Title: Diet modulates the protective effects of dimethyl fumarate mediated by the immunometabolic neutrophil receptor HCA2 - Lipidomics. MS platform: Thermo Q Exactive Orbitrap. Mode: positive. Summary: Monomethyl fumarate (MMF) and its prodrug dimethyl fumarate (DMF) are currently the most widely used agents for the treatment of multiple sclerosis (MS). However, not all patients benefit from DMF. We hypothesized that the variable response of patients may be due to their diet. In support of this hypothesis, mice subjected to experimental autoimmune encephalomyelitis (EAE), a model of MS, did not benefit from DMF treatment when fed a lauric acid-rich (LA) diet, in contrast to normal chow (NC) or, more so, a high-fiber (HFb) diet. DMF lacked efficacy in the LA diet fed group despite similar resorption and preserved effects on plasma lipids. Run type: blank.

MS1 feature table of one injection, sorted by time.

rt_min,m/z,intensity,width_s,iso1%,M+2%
8.77,835.222,2.0e4,10,75,38
8.77,570.548,7.0e3,184,-,-
8.87,547.401,1.9e4,13,30,-
8.92,525.393,8.9e3,56,-,-
9.04,774.256,2.8e4,10,61,56
9.06,456.885,9.2e3,456,-,-
9.09,921.753,1.6e4,28,-,-
9.09,937.750,7.8e3,19,-,-
9.11,907.775,1.6e4,31,-,-
9.11,924.774,8.8e3,15,-,-
9.14,808.586,1.5e4,256,-,-
9.28,407.046,1.4e4,5,-,-
9.28,495.906,9.7e3,19,-,-
9.33,638.610,1.7e4,16,41,-
9.36,780.554,1.1e4,40,44,-
9.38,540.412,1.2e4,52,-,-
9.38,517.426,7.0e3,58,-,-
9.41,784.585,2.3e4,97,52,-
9.43,577.127,2.3e4,10,54,39
9.43,461.043,1.9e4,8,-,-
9.43,355.070,1.7e4,11,-,-
9.43,387.024,8.3e3,8,-,-
9.43,1127.783,8.0e3,35,-,-
9.43,344.976,7.7e3,6,-,-
9.43,415.128,7.7e3,7,-,-
9.43,400.985,7.1e3,6,-,-
9.43,442.012,7.1e3,6,-,-
9.43,1192.795,6.9e3,19,-,-
9.45,668.620,1.8e4,14,45,-
9.45,418.996,1.6e4,11,-,-
9.45,367.992,1.1e4,11,-,-
9.45,489.056,1.1e4,8,-,-
9.48,539.408,2.6e4,58,-,-
9.62,775.598,8.9e3,56,-,-
9.70,407.045,8.2e3,40,-,-
9.82,938.288,1.8e4,10,-,-
9.82,939.289,1.7e4,10,73,-
9.82,1046.796,8.6e3,38,-,-
9.87,903.821,1.2e4,30,-,-
9.87,1182.766,9.8e3,8,-,-
9.87,625.121,7.5e3,222,-,-
9.87,937.749,7.4e3,14,-,-
9.87,740.842,6.8e3,65,-,-
9.89,492.885,1.5e4,790,-,-
9.89,923.765,1.5e4,21,-,-
9.89,918.814,1.3e4,22,-,-
9.89,922.758,1.1e4,15,-,-
9.89,662.502,8.9e3,20,-,-
9.89,880.829,8.6e3,40,-,-
9.89,830.807,7.5e3,11,-,-
9.89,610.916,7.1e3,284,-,-
9.91,1101.338,2.0e4,5,87,49
9.91,1100.337,1.4e4,8,-,-
9.91,1037.270,1.4e4,5,89,87
9.91,584.892,1.1e4,30,-,-
9.91,876.806,9.7e3,30,-,-
9.91,420.333,8.1e3,232,-,-
9.91,809.590,7.9e3,91,-,-
9.91,1067.783,7.6e3,9,-,-
9.91,736.845,7.0e3,17,-,-
9.93,1114.331,1.8e4,9,70,55
9.93,1032.773,1.3e4,20,-,-
9.93,908.778,1.1e4,46,-,-
9.93,1047.810,1.0e4,32,-,-
9.93,600.869,1.0e4,88,-,-
9.93,948.814,9.8e3,32,-,-
9.93,640.863,9.0e3,78,-,-
9.93,1135.766,6.9e3,17,-,-
9.95,1005.822,1.5e4,40,-,-
9.95,1117.749,1.3e4,8,-,-
9.95,916.795,1.3e4,12,51,-
9.95,805.843,1.2e4,21,-,-
9.95,928.838,1.1e4,11,-,-
9.95,1020.789,1.1e4,24,-,-
9.95,940.810,1.1e4,40,70,-
9.95,504.886,9.8e3,24,-,-
9.95,750.792,9.6e3,12,-,-
9.95,1070.835,9.6e3,31,-,-
9.95,519.439,9.1e3,55,-,-
9.95,560.847,8.9e3,14,-,-
9.95,543.923,8.8e3,186,-,-
9.95,516.905,8.6e3,50,-,-
9.95,754.856,7.7e3,24,-,-
9.95,929.798,7.2e3,8,-,-
9.95,847.797,7.1e3,11,-,-
9.98,851.518,2.2e4,15,49,-
9.98,1055.742,1.6e4,16,-,-
9.98,424.897,1.6e4,771,-,-
9.98,962.832,1.2e4,18,-,-
9.98,1059.793,1.2e4,21,-,-
9.98,884.814,1.2e4,16,-,-
9.98,531.441,1.1e4,49,-,-
9.98,532.881,1.1e4,15,-,-
9.98,1075.712,1.0e4,15,-,-
9.98,626.845,1.0e4,20,-,-
9.98,684.614,7.9e3,15,-,-
9.98,828.895,7.5e3,133,-,-
9.98,760.905,7.5e3,25,-,-
9.98,896.882,7.5e3,77,-,-
9.98,890.830,7.0e3,13,-,-
9.98,1064.812,6.9e3,8,-,-
10.00,520.917,1.8e4,159,-,-
10.00,872.822,1.1e4,42,-,-
10.00,1046.789,1.1e4,23,-,-
10.00,439.151,1.1e4,76,-,-
10.00,256.264,9.6e3,370,-,-
10.00,912.810,9.3e3,36,-,-
10.00,1114.777,9.0e3,37,-,-
10.00,564.860,8.7e3,91,-,-
10.00,696.849,8.6e3,152,-,-
10.00,853.857,7.5e3,20,-,-
10.00,522.852,6.8e3,15,-,-
10.02,588.904,1.3e4,393,-,-
10.02,439.202,1.2e4,16,-,-
10.02,1131.765,1.1e4,22,-,-
10.02,639.885,9.2e3,75,-,-
10.02,753.422,8.3e3,6,-,-
10.02,1068.770,7.4e3,7,-,-
10.04,1077.788,1.1e4,15,-,-
10.04,978.634,9.8e3,15,-,-
10.04,293.211,8.4e3,170,-,-
10.04,455.903,8.1e3,162,-,-
10.04,911.830,8.0e3,21,-,-
10.07,952.802,8.5e3,16,-,-
10.07,346.009,8.3e3,53,-,-
10.09,525.391,3.3e4,21,40,-
10.09,521.439,2.3e4,18,-,-
10.09,908.239,1.8e4,12,90,72
10.09,668.856,7.9e3,126,-,-
10.09,717.884,7.3e3,39,-,-
10.11,554.427,1.7e4,49,-,-
10.11,1209.779,8.9e3,14,-,-
10.11,792.867,8.9e3,42,-,-
10.11,804.833,8.4e3,74,-,-
10.11,958.820,7.5e3,14,-,-
10.11,1127.780,7.3e3,14,-,-
10.11,930.777,7.3e3,8,-,-
10.11,727.854,7.1e3,9,-,-
10.11,833.244,6.9e3,143,-,-
10.13,493.123,8.0e3,56,-,-
10.13,919.819,8.0e3,12,-,-
10.13,969.792,7.4e3,21,-,-
10.13,1178.779,7.2e3,13,-,-
10.15,1002.784,1.4e4,15,60,-
10.15,736.844,8.1e3,70,-,-
10.15,818.849,7.3e3,20,-,-
10.18,541.366,1.1e4,19,-,-
10.20,962.835,8.7e3,65,-,-
10.20,562.457,7.1e3,20,-,-
10.20,700.836,7.0e3,30,-,-
10.27,1049.768,8.2e3,53,-,-
10.39,561.450,8.0e3,16,-,-
10.47,810.286,2.0e4,14,64,53
10.47,665.585,1.5e4,17,44,-
10.51,524.874,7.2e3,74,-,-
10.51,1012.794,6.9e3,10,-,-
10.54,550.630,2.6e4,14,43,-
10.54,958.758,1.8e4,14,56,-
10.54,672.527,6.9e3,40,-,-
10.61,882.563,1.5e4,14,63,-
10.61,734.571,1.5e4,22,-,-
10.61,880.831,7.1e3,24,-,-
10.63,923.768,6.8e3,98,89,-
10.67,518.458,2.0e4,22,41,-
10.67,511.356,7.6e3,16,-,-
10.70,735.574,7.8e3,17,-,-
10.70,981.778,6.8e3,40,-,-
10.72,1100.762,6.7e3,71,-,-
10.77,1020.792,7.6e3,35,-,-
10.79,495.381,1.2e4,23,-,-
10.79,1131.768,8.3e3,33,-,-
10.79,882.865,8.0e3,111,-,-
10.79,540.949,7.6e3,68,-,-
10.79,922.758,7.5e3,54,-,-
10.79,853.859,7.0e3,39,-,-
10.79,688.523,7.0e3,37,-,-
10.81,651.146,3.3e4,9,66,45
10.81,429.089,1.9e4,11,-,-
10.81,385.044,1.5e4,9,-,-
10.81,587.466,1.3e4,20,-,-
10.81,359.028,1.2e4,8,-,-
10.81,533.455,1.1e4,55,-,-
10.81,1060.805,1.1e4,22,-,-
10.81,401.075,9.8e3,8,-,-
10.81,324.986,9.3e3,7,-,-
10.81,430.089,9.3e3,7,-,-
10.81,822.845,8.7e3,12,-,-
10.81,1016.802,8.6e3,39,-,-
10.81,884.818,7.9e3,100,-,-
10.81,954.828,7.9e3,41,-,-
10.81,1138.823,7.4e3,42,-,-
10.81,495.267,7.1e3,15,-,-
10.83,1008.798,6.8e3,15,89,-
10.85,548.889,9.0e3,339,-,-
10.88,914.731,1.7e4,12,50,-
10.88,916.799,7.9e3,92,-,-
10.90,886.841,9.6e3,37,-,-
10.90,464.895,9.5e3,89,-,-
10.90,940.811,8.3e3,26,88,-
10.90,880.829,8.1e3,32,-,-
